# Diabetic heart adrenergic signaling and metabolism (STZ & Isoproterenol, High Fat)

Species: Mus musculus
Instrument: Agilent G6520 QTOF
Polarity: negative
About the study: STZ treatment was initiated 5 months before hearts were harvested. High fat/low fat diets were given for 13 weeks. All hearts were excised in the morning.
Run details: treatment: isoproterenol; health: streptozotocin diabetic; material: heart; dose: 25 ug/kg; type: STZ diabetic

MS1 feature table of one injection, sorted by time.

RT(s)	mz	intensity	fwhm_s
344	615.072	9.5e2	34
345	890.558	4.6e3	63
345	760.465	1.1e3	67
345	115.052	9.3e2	10
346	486.118	4.9e3	35
346	919.595	1.9e3	53
346	581.208	1.7e3	31
346	239.151	9.9e2	28
346	711.915	9.0e2	159
347	744.516	1.3e3	68
347	763.541	1.2e3	22
347	309.267	1.1e3	12
347	719.218	8.8e2	28
348	836.514	4.4e3	67
348	879.316	9.4e2	27
349	805.526	3.5e3	74
349	488.116	1.9e3	35
349	306.038	9.5e2	21
349	858.332	9.0e2	12
350	751.430	2.1e3	24
350	217.020	1.5e3	16
350	1049.604	1.2e3	36
350	920.597	1.1e3	50
352	429.164	4.8e3	34
352	289.043	3.3e3	29
352	1056.605	9.3e2	34
352	328.022	9.0e2	7
352	649.218	8.6e2	23
353	625.237	2.4e3	30
353	222.082	1.8e3	19
353	609.167	1.8e3	43
353	488.228	1.6e3	43
353	254.062	1.4e3	17
353	751.508	1.3e3	30
354	1048.600	1.9e3	37
354	271.088	1.5e3	38
354	157.004	1.2e3	21
354	146.010	8.3e2	8
355	892.553	2.4e3	70
355	906.554	1.3e3	34
